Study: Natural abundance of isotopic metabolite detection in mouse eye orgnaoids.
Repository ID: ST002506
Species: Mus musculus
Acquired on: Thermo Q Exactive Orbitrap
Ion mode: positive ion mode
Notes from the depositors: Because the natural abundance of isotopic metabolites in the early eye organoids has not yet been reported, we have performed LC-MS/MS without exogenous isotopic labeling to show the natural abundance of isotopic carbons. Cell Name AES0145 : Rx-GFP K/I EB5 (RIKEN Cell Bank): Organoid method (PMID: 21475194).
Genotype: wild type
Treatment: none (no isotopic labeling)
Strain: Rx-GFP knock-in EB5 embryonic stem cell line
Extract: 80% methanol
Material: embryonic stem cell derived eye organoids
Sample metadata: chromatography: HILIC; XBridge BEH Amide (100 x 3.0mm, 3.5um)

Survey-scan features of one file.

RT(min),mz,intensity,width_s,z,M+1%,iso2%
9.89,102.055,7.6e5,18,-,-,-
9.89,276.042,6.6e5,21,-,-,-
9.89,440.048,3.7e5,23,-,-,-
9.89,521.067,3.5e5,16,-,-,-
9.89,403.046,3.1e5,23,-,-,-
9.89,498.102,1.9e5,10,-,-,-
9.89,303.090,1.6e5,19,-,-,-
9.89,820.549,1.6e5,19,-,-,-
9.89,327.051,1.3e5,13,-,-,-
9.89,399.108,1.3e5,16,-,-,-
9.89,201.132,1.2e5,35,-,-,-
9.89,187.015,1.1e5,10,-,-,-
9.89,207.161,1.0e5,29,-,-,-
9.89,833.155,8.0e4,10,-,-,-
9.92,797.085,1.0e6,16,1,30,-
9.92,106.086,7.1e5,27,-,-,-
9.92,164.022,6.4e5,18,-,-,-
9.92,358.045,6.4e5,26,-,-,-
9.92,610.114,6.1e5,13,-,-,-
9.92,697.047,3.8e5,13,2,58,-
9.92,708.529,3.8e5,29,-,-,-
9.92,774.119,3.6e5,13,-,-,-
9.92,165.026,3.2e5,19,-,-,-
9.92,576.023,2.3e5,23,-,-,-
9.92,204.022,2.2e5,24,-,-,-
9.92,330.014,2.2e5,16,-,-,-
9.92,685.071,2.1e5,23,-,-,-
9.92,738.548,1.8e5,16,-,-,-
9.92,669.151,1.7e5,10,-,-,-
9.92,286.024,1.5e5,21,-,-,-
9.92,767.074,1.4e5,11,-,-,-
9.92,84.081,1.4e5,52,-,-,-
9.92,140.117,1.1e5,23,-,-,-
9.92,105.005,8.5e4,8,-,-,-
9.92,838.084,8.2e4,10,-,-,-
9.95,528.112,8.2e5,13,-,-,-
9.95,879.088,8.1e5,18,1,27,-
9.95,692.116,5.1e5,14,-,-,-
9.95,856.120,4.2e5,11,-,-,-
9.95,779.048,2.9e5,21,-,-,-
9.95,667.528,2.6e5,31,-,-,-
9.95,658.051,2.6e5,21,-,-,-
9.95,522.052,2.5e5,24,-,-,-
9.95,321.043,2.4e5,14,-,-,-
9.95,597.508,2.3e5,32,-,-,-
9.95,726.564,2.3e5,16,-,-,-
9.95,159.996,2.2e5,26,-,-,-
9.95,385.993,2.1e5,23,-,-,-
9.95,587.148,1.9e5,11,-,-,-
9.95,849.076,1.5e5,11,2,116,-
9.95,63.782,1.4e5,11,-,-,-
9.95,656.546,1.4e5,8,-,-,-
9.95,186.011,1.4e5,18,-,-,-
9.95,615.543,1.4e5,13,-,-,-
9.95,590.017,1.3e5,18,-,-,-
9.95,550.000,1.3e5,19,-,-,-
9.95,751.152,1.2e5,10,-,-,-
9.95,632.001,9.6e4,14,-,-,-
9.97,187.004,5.5e5,14,-,-,-
9.97,268.014,4.9e5,23,-,-,-
9.97,262.007,4.8e5,23,-,-,-
9.97,121.069,3.9e5,19,-,-,-
9.97,104.999,2.1e5,27,-,-,-
9.97,508.015,2.1e5,23,-,-,-
9.97,391.121,2.1e5,10,-,-,-
9.97,767.565,1.9e5,13,-,-,-
9.97,317.105,1.6e5,21,-,-,-
9.97,890.569,1.6e5,13,-,-,-
9.97,167.092,1.5e5,39,-,-,-
9.97,128.081,1.1e5,14,-,-,-
9.97,485.049,1.0e5,11,-,-,-
10.00,324.004,2.0e5,10,-,-,-
10.00,385.093,1.5e5,21,-,-,-
10.00,484.086,1.4e5,6,-,-,-
10.00,615.044,1.0e5,14,-,-,-
10.03,343.046,1.1e6,16,1,9,-
10.03,344.009,8.0e5,23,-,-,-
10.03,425.049,7.4e5,16,-,-,-
10.03,426.012,3.0e5,23,-,-,-
10.03,626.527,2.7e5,26,-,-,-
10.03,668.028,2.3e5,24,-,-,-
10.03,556.505,2.0e5,31,-,-,-
10.03,221.988,1.9e5,23,-,-,-
10.03,586.025,1.5e5,18,-,-,-
10.03,122.096,1.1e5,32,-,-,-
10.05,589.054,4.5e5,19,-,-,-
10.05,226.045,3.9e5,6,-,-,-
10.05,187.009,2.0e5,31,-,-,-
10.05,410.956,1.3e5,19,-,-,-
10.05,218.009,1.2e5,14,-,-,-
10.05,249.157,8.9e4,11,-,-,-
10.05,182.081,8.9e4,13,-,-,-
10.08,146.025,2.1e5,16,-,-,-
10.08,757.035,1.6e5,10,-,-,-
10.11,187.004,7.8e5,64,-,-,-
10.11,269.013,7.8e5,69,-,-,-
10.11,261.043,7.0e5,19,-,-,-
10.11,753.058,2.7e5,14,-,-,-
10.11,351.019,2.1e5,19,-,-,-
10.11,464.017,1.0e5,16,-,-,-
10.11,772.993,9.3e4,13,-,-,-
10.13,507.052,4.8e5,16,-,-,-
10.13,671.057,3.8e5,14,-,-,-
10.13,105.004,2.1e5,26,-,-,-
10.13,515.060,1.9e5,13,-,-,-
10.13,64.022,1.9e5,19,-,-,-
10.13,810.020,1.5e5,11,-,-,-
10.13,269.047,1.4e5,18,-,-,-
10.13,690.991,1.4e5,19,-,-,-
10.13,813.994,1.4e5,10,-,-,-
10.13,187.023,1.4e5,23,-,-,-
10.13,457.968,1.0e5,11,-,-,-
10.13,721.012,6.8e4,8,-,-,-
10.16,104.988,9.3e5,29,-,-,-
10.16,433.059,4.6e5,10,-,-,-
10.16,351.056,4.2e5,10,-,-,-
10.16,884.017,2.7e5,18,-,-,-
10.16,835.061,2.5e5,16,-,-,-
10.16,727.517,2.1e5,16,-,-,-
10.16,654.967,1.0e5,21,-,-,-
10.19,686.516,1.8e5,21,-,-,-
10.19,616.494,1.4e5,16,-,-,-
10.19,186.964,1.2e5,15,-,-,-
10.19,142.097,1.0e5,11,-,-,-
10.19,880.038,1.0e5,8,-,-,-
10.19,128.117,8.5e4,16,-,-,-
10.21,768.518,2.4e5,18,-,-,-
10.21,105.021,1.7e5,16,-,-,-
10.21,534.493,1.2e5,23,-,-,-
10.21,568.489,1.1e5,10,-,-,-
10.24,225.991,7.8e5,16,-,-,-
10.24,620.030,7.3e5,14,1,17,-
10.24,702.032,5.4e5,14,-,-,-
10.24,784.035,4.2e5,14,-,-,-
10.24,479.047,3.8e5,8,-,-,-
10.24,397.044,3.3e5,13,-,-,-
10.24,350.983,2.9e5,29,-,-,-
10.24,866.038,2.7e5,13,-,-,-
10.24,553.040,2.1e5,13,-,-,-
10.24,850.519,2.0e5,24,-,-,-
10.24,251.044,2.0e5,14,-,-,-
10.24,809.520,1.8e5,23,-,-,-
10.24,597.060,1.8e5,13,-,-,-
10.24,553.979,1.7e5,23,-,-,-
10.24,352.054,1.2e5,16,-,-,-
10.24,186.979,1.2e5,11,-,-,-
10.24,604.514,1.1e5,8,-,-,-
10.24,664.997,1.0e5,23,-,-,-
10.24,314.982,1.0e5,26,-,-,-
10.24,75.445,1.0e5,10,-,-,-
10.24,177.132,9.6e4,13,-,-,-
10.27,186.988,1.1e6,23,-,-,-
10.27,858.027,8.6e5,24,1,23,-
10.27,389.033,4.7e5,16,-,-,-
10.27,241.999,3.0e5,39,-,-,-
10.27,307.994,2.7e5,18,-,-,-
10.27,104.980,2.6e5,16,-,-,-
10.27,471.036,2.6e5,16,-,-,-
10.27,307.031,2.4e5,18,-,-,-
10.27,389.996,2.0e5,10,-,-,-
10.27,575.493,1.8e5,16,-,-,-
10.27,186.967,1.6e5,13,-,-,-
10.27,561.049,1.5e5,6,-,-,-
10.27,717.982,1.3e5,16,-,-,-
10.27,122.007,9.8e4,16,-,-,-
10.27,527.488,9.6e4,21,-,-,-
10.27,91.980,8.6e4,19,-,-,-
10.30,187.006,6.6e5,13,-,-,-
10.30,128.070,5.8e5,42,-,-,-
10.30,250.081,4.8e5,32,-,-,-
10.30,446.983,2.2e5,10,-,-,-
10.30,635.980,2.2e5,16,-,-,-
10.30,389.973,1.9e5,29,-,-,-
10.30,635.041,1.7e5,16,-,-,-
10.30,131.091,1.4e5,16,-,-,-
10.30,149.026,1.3e5,14,-,-,-
10.30,120.007,1.3e5,16,-,-,-
10.30,207.162,1.2e5,11,-,-,-
10.30,384.021,1.2e5,19,-,-,-
10.30,131.081,1.0e5,13,-,-,-
10.32,299.983,3.8e5,19,-,-,-
10.32,545.030,3.2e5,11,-,-,-
10.32,225.205,1.5e5,29,-,-,-
10.32,374.035,1.5e5,21,-,-,-
10.32,528.986,1.5e5,10,-,-,-
10.32,471.976,1.3e5,21,-,-,-
10.32,125.069,1.2e5,29,-,-,-
10.32,381.985,1.2e5,26,-,-,-
10.32,221.150,1.1e5,13,-,-,-
10.32,177.074,8.6e4,26,-,-,-
10.35,200.974,6.2e5,15,-,-,-
10.35,178.992,4.9e5,16,-,-,-
10.35,282.977,4.4e5,15,-,-,-
10.35,217.017,4.3e5,16,-,-,-
10.35,332.084,3.6e5,31,-,-,-
10.35,364.980,2.5e5,13,-,-,-
10.35,207.998,2.4e5,13,-,-,-
10.35,266.055,2.2e5,19,-,-,-
10.35,651.516,1.9e5,11,-,-,-
10.35,242.961,1.1e5,26,-,-,-
10.35,539.971,1.0e5,24,-,-,-
10.38,706.022,8.2e5,15,1,22,-
10.38,311.020,8.1e5,11,-,-,-
10.38,161.030,7.6e5,24,-,-,-
10.38,393.022,6.7e5,11,-,-,-
10.38,299.020,6.5e5,18,-,-,-
10.38,475.025,6.2e5,11,-,-,-
10.38,557.028,5.6e5,11,-,-,-
10.38,788.025,5.2e5,15,-,-,-
10.38,870.028,4.9e5,15,-,-,-
10.38,307.970,4.3e5,26,-,-,-
10.38,381.023,4.1e5,14,-,-,-
10.38,289.038,4.1e5,8,-,-,-
10.38,639.031,4.0e5,11,-,-,-
10.38,405.023,3.6e5,10,-,-,-
10.38,129.066,3.3e5,129,-,-,-
10.38,463.027,3.0e5,13,-,-,-
10.38,721.033,2.9e5,13,-,-,-
10.38,383.041,2.9e5,10,-,-,-
10.38,803.035,2.6e5,10,-,-,-
10.38,173.030,2.4e5,39,-,-,-
10.38,452.060,2.1e5,16,-,-,-
10.38,464.060,1.9e5,15,-,-,-
10.38,487.025,1.8e5,6,-,-,-
10.38,326.019,1.7e5,6,-,-,-
10.38,463.989,1.2e5,16,-,-,-
10.40,135.977,4.1e5,26,-,-,-
10.40,255.033,3.9e5,11,-,-,-
10.40,233.051,3.8e5,15,-,-,-
10.40,229.141,3.5e5,13,-,-,-
10.40,361.059,2.3e5,6,-,-,-
10.40,288.054,2.1e5,15,-,-,-
10.40,286.013,1.9e5,26,-,-,-
10.40,311.983,1.6e5,10,-,-,-
10.40,393.985,1.3e5,8,-,-,-
10.40,774.519,1.0e5,11,-,-,-
10.40,164.948,9.0e4,13,-,-,-
10.43,143.127,4.5e5,8,-,-,-
10.43,370.056,3.1e5,13,-,-,-
10.43,229.980,2.5e5,13,-,-,-
10.43,382.057,2.3e5,13,-,-,-
10.43,360.075,2.1e5,10,-,-,-
10.43,336.001,2.0e5,23,-,-,-
10.43,123.092,1.9e5,108,-,-,-
10.43,534.063,1.8e5,15,-,-,-
10.43,616.064,1.4e5,13,-,-,-
10.43,217.980,1.2e5,19,-,-,-
10.43,546.063,1.2e5,8,-,-,-
10.46,76.039,1.1e6,21,-,-,-
10.46,601.055,6.7e5,23,-,-,-
10.46,683.056,4.4e5,19,1,30,-
10.46,423.033,4.2e5,18,-,-,-
10.46,505.036,4.0e5,16,-,-,-
10.46,207.014,3.6e5,18,-,-,-
10.46,377.105,3.1e5,15,-,-,-
10.46,587.038,3.0e5,15,-,-,-
10.46,669.041,2.9e5,11,-,-,-
10.46,765.059,2.8e5,21,-,-,-
10.46,751.043,1.9e5,13,-,-,-
10.46,467.119,1.9e5,11,-,-,-
10.46,871.030,1.7e5,8,-,-,-
10.46,295.025,1.6e5,23,-,-,-
10.46,232.067,1.5e5,16,-,-,-
10.46,105.000,1.3e5,19,-,-,-
10.46,171.076,1.1e5,16,-,-,-
10.48,519.052,8.8e5,24,1,17,-
10.48,247.027,5.9e5,18,-,-,-
10.48,411.033,5.3e5,16,-,-,-
10.48,319.048,5.0e5,11,-,-,-
10.48,493.036,4.2e5,16,-,-,-
10.48,575.038,4.0e5,15,-,-,-
10.48,657.041,3.2e5,15,-,-,-
10.48,169.058,2.7e5,16,-,-,-
10.48,150.006,2.3e5,10,-,-,-
10.48,213.022,2.0e5,21,-,-,-
10.48,821.045,1.8e5,11,-,-,-
10.48,847.060,1.8e5,23,-,-,-
10.48,105.004,1.7e5,21,-,-,-
10.48,125.070,1.3e5,35,-,-,-
10.51,329.030,7.7e5,16,-,-,-
10.51,448.142,2.2e5,15,-,-,-
10.51,646.075,1.9e5,11,-,-,-
10.54,341.030,8.0e5,18,-,-,-
10.54,400.067,4.4e5,13,-,-,-
10.54,318.064,3.5e5,16,-,-,-
10.54,482.070,2.8e5,13,-,-,-
10.54,583.989,2.7e5,26,-,-,-
10.54,564.073,2.4e5,13,-,-,-
10.54,159.996,2.4e5,19,-,-,-
10.54,562.007,1.3e5,13,-,-,-
10.56,281.993,9.7e5,13,-,-,-
10.56,888.037,6.8e5,24,1,27,-
10.56,363.996,5.2e5,13,-,-,-
10.56,259.028,3.9e5,13,-,-,-
10.56,445.999,3.4e5,11,-,-,-
10.56,260.012,3.2e5,13,-,-,-
10.56,305.033,2.5e5,8,-,-,-
10.56,610.003,1.7e5,11,-,-,-
10.56,187.024,1.5e5,47,-,-,-
10.56,660.520,1.5e5,16,-,-,-
10.56,692.005,1.4e5,11,-,-,-
10.59,165.987,1.1e6,18,-,-,-
10.59,441.044,8.9e5,13,-,-,-
10.59,523.047,8.2e5,13,-,-,-
10.59,253.998,5.9e5,27,-,-,-
10.59,187.006,4.5e5,31,-,-,-
10.59,133.061,3.1e5,15,-,-,-
10.59,655.075,2.9e5,18,-,-,-
10.59,489.119,2.9e5,13,-,-,-
10.59,327.015,2.7e5,11,-,-,-
10.59,198.974,2.3e5,31,-,-,-
10.59,247.990,2.3e5,19,-,-,-
10.59,411.996,2.2e5,24,-,-,-
10.59,665.991,2.0e5,24,-,-,-
10.59,783.523,1.6e5,16,-,-,-
10.59,148.034,1.3e5,13,-,-,-
10.59,177.133,1.2e5,11,-,-,-
10.59,314.982,1.0e5,15,-,-,-
10.59,128.117,8.6e4,10,-,-,-
10.62,407.116,9.5e5,16,-,-,-
10.62,605.049,5.9e5,13,-,-,-
10.62,329.993,5.3e5,19,-,-,-
10.62,491.071,4.9e5,16,-,-,-
10.62,337.980,4.8e5,23,-,-,-
10.62,687.051,4.4e5,13,-,-,-
10.62,769.053,3.4e5,13,-,-,-
10.62,262.027,3.2e5,15,-,-,-
10.62,419.983,3.1e5,24,-,-,-
10.62,344.030,2.7e5,23,-,-,-
10.62,105.039,2.7e5,15,-,-,-
10.62,528.002,2.6e5,13,-,-,-
10.62,851.055,2.5e5,15,-,-,-
10.62,282.096,2.0e5,29,-,-,-
10.62,501.987,2.0e5,15,-,-,-
10.62,747.995,2.0e5,27,-,-,-
10.62,171.995,1.9e5,18,-,-,-
10.62,423.090,1.7e5,15,-,-,-
10.62,426.033,1.5e5,11,-,-,-
10.62,493.999,1.4e5,18,-,-,-
10.62,190.006,1.3e5,23,-,-,-
10.62,576.001,1.3e5,8,-,-,-
10.62,631.499,1.2e5,19,-,-,-
10.62,315.998,1.2e5,13,-,-,-
10.62,571.121,1.1e5,15,-,-,-
10.62,163.053,1.0e5,15,-,-,-
10.64,186.988,8.1e5,18,-,-,-
10.64,327.065,7.5e5,15,-,-,-
10.64,104.988,7.3e5,11,-,-,-
10.64,409.067,7.0e5,15,-,-,-
10.64,128.070,5.2e5,23,-,-,-
10.64,573.073,3.3e5,18,-,-,-
10.64,150.020,2.7e5,15,-,-,-
10.64,737.078,2.7e5,15,-,-,-
10.64,298.017,1.8e5,29,-,-,-
10.64,829.996,1.4e5,24,-,-,-
10.64,486.110,1.0e5,10,-,-,-
10.67,151.011,1.5e5,16,-,-,-
10.70,241.067,1.7e5,32,-,-,-
10.70,168.077,1.7e5,15,-,-,-
10.70,742.523,1.5e5,23,-,-,-
10.70,459.094,1.5e5,19,-,-,-
10.73,457.143,4.0e5,24,-,-,-
10.73,377.091,1.8e5,18,-,-,-
10.75,774.058,7.0e5,29,1,24,-
10.75,129.112,5.1e5,77,-,-,-
10.75,590.499,1.9e5,18,-,-,-
10.75,819.080,1.8e5,15,-,-,-
10.75,701.521,1.7e5,16,-,-,-
10.75,131.091,1.6e5,32,-,-,-
10.75,574.511,1.4e5,27,-,-,-
10.75,91.086,1.2e5,24,-,-,-
10.75,280.076,1.2e5,10,-,-,-
10.75,213.123,1.2e5,37,-,-,-
10.78,692.056,1.0e6,24,1,21,-
10.78,186.986,9.9e5,26,-,-,-
10.78,537.194,9.2e5,13,1,19,-
10.78,526.101,7.3e5,24,1,17,-
10.78,110.071,6.4e5,31,-,-,-
10.78,216.014,4.8e5,34,-,-,-
10.78,608.104,3.9e5,26,-,-,-
10.78,690.104,3.2e5,18,-,-,-
10.78,240.033,2.9e5,32,-,-,-
10.78,302.073,2.1e5,29,-,-,-
10.78,201.037,1.8e5,29,-,-,-
10.78,199.107,1.7e5,98,-,-,-
10.78,460.071,1.5e5,37,-,-,-
10.78,151.097,1.2e5,15,-,-,-
10.81,342.029,8.2e5,15,-,-,-
10.81,216.063,7.1e5,18,-,-,-
10.81,424.032,5.0e5,16,-,-,-
10.81,856.061,4.6e5,26,1,34,-
10.81,304.025,4.5e5,31,-,-,-
10.81,588.037,2.8e5,16,-,-,-
10.81,674.032,2.1e5,14,-,-,-
10.81,146.024,2.0e5,24,-,-,-
10.81,670.040,1.6e5,16,-,-,-
10.81,685.534,1.6e5,26,-,-,-
10.81,549.498,1.3e5,24,-,-,-
10.81,197.139,1.2e5,19,-,-,-
10.81,192.159,1.2e5,21,-,-,-
